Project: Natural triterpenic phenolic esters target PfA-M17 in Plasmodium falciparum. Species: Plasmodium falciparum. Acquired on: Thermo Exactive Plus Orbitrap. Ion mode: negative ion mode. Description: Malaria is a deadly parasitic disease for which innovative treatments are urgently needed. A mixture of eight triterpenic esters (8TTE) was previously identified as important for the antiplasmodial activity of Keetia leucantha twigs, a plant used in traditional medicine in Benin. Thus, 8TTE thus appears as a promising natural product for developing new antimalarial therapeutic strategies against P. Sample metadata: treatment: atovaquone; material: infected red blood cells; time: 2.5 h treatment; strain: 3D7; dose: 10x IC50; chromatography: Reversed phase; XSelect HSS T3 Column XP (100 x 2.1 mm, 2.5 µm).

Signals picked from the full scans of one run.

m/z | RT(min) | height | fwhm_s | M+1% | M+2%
442.016 | 13.90 | 3.0e6 | 5 | 11 | -
159.066 | 13.90 | 1.7e6 | 11 | 8 | -
617.979 | 13.90 | 1.0e6 | 5 | 16 | -
649.996 | 13.90 | 6.4e5 | 5 | 13 | -
173.011 | 13.90 | 5.3e5 | 2 | - | -
422.025 | 13.91 | 5.1e5 | 4 | 14 | -
228.051 | 13.92 | 7.9e5 | 5 | 10 | -
266.957 | 13.92 | 5.3e5 | 3 | - | -
396.036 | 13.93 | 1.2e6 | 3 | - | -
338.988 | 13.94 | 3.5e6 | 6 | 7 | -
176.960 | 13.94 | 2.6e6 | 16 | - | -
344.028 | 13.94 | 1.5e6 | 4 | 10 | -
514.951 | 13.94 | 1.5e6 | 6 | 8 | 4
136.076 | 13.94 | 9.6e5 | 7 | 9 | -
270.976 | 13.95 | 1.0e6 | 6 | 9 | -
299.233 | 13.95 | 5.2e5 | 14 | - | -
140.967 | 13.96 | 1.3e6 | 6 | - | -
271.056 | 13.96 | 5.2e5 | 5 | 14 | -
174.960 | 13.97 | 1.6e6 | 11 | - | -
174.085 | 13.97 | 2.3e6 | 2 | - | -
624.850 | 13.97 | 1.4e6 | 5 | - | -
370.890 | 13.97 | 7.4e5 | 5 | - | -
176.935 | 13.98 | 2.1e6 | 6 | - | -
352.899 | 13.99 | 1.2e6 | 6 | - | -
176.925 | 13.99 | 1.1e6 | 5 | - | -
203.055 | 13.99 | 7.0e5 | 7 | 11 | -
265.945 | 13.99 | 6.1e5 | 5 | - | -
528.862 | 13.99 | 5.1e5 | 6 | - | -
334.957 | 14.00 | 1.1e6 | 5 | 9 | -
266.937 | 14.00 | 8.1e5 | 5 | - | -
341.063 | 14.00 | 6.8e5 | 5 | 17 | -
518.901 | 14.00 | 6.5e5 | 5 | - | -
342.938 | 14.01 | 2.8e6 | 6 | 5 | 2
303.082 | 14.01 | 2.1e6 | 7 | 12 | -
340.990 | 14.02 | 7.3e5 | 5 | - | -
347.170 | 14.03 | 1.7e6 | 6 | 19 | -
174.952 | 14.04 | 1.5e6 | 10 | - | -
141.055 | 14.04 | 1.2e6 | 7 | 10 | -
171.066 | 14.05 | 4.4e6 | 2 | - | -
131.071 | 14.05 | 2.4e6 | 9 | 8 | -
